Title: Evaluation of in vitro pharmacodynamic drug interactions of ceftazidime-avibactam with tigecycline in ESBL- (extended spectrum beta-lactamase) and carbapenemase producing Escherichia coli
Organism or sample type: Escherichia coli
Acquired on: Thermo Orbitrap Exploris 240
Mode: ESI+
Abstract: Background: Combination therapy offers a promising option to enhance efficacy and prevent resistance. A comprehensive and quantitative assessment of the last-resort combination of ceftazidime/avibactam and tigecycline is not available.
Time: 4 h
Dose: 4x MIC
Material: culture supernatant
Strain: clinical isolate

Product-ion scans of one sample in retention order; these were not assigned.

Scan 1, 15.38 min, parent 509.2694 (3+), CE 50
# Mass  Relative intensity
600.2630  286
395.1869  265
228.4261  1000
228.3702  333
221.3879  229

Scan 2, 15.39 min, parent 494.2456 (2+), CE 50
# Mass  Relative intensity
793.4143  88
730.3817  200
551.8619  75
453.5052  71
432.2146  97
228.4235  1000
188.8815  69
129.1024  182
129.0659  125
106.9900  68

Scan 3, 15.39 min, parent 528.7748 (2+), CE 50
# Mass  Relative intensity
228.4207  1000
156.0824  255
129.1022  716
120.6803  242
119.9690  226

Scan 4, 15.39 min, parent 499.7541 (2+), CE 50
# Mass  Relative intensity
845.3939  198
645.3262  341
463.7563  225
343.9599  200
232.7393  187
228.4309  1000
228.3996  491
127.0864  290
115.0882  284
107.1513  231

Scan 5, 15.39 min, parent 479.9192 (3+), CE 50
# Mass  Relative intensity
491.7297  251
473.6707  263
259.8931  315
228.4301  1000
228.3986  667
187.1914  270

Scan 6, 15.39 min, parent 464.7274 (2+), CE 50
# Mass  Relative intensity
589.5472  97
486.0500  85
228.4229  1000
205.0382  79
148.9610  71
129.1025  124
107.0263  76

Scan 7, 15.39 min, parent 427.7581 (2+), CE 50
# Mass  Relative intensity
657.3044  193
242.1227  190
228.4907  209
228.4171  1000
205.9262  177
158.2904  179
129.1025  333
124.9467  175
110.0714  511
100.2957  178

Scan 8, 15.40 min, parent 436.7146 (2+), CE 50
# Mass  Relative intensity
809.3265  193
783.6825  205
629.2638  354
501.2047  247
329.1572  226
244.1646  188
228.4364  738
228.4032  1000
129.1023  344
127.0869  207

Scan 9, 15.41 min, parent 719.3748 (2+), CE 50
# Mass  Relative intensity
1123.3059  93
404.9258  77
387.7688  87
359.7056  85
228.4265  1000
228.3952  206
171.0763  90

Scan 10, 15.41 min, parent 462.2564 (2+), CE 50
# Mass  Relative intensity
828.5811  946
776.9928  691
680.3452  899
547.1949  751
455.2386  954
244.1654  1000
228.4072  854
155.0818  693
101.7315  865

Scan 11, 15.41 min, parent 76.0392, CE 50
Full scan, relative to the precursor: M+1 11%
# Mass  Relative intensity
68.5567  472
63.0996  437
59.0678  1000
58.0651  689
56.5629  457
52.1814  442
44.3822  449

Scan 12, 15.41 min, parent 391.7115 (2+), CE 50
# Mass  Relative intensity
530.0784  127
417.6087  119
315.6749  141
228.4102  513
158.7908  117
119.5238  126
110.0716  415
93.7909  123
84.0806  1000
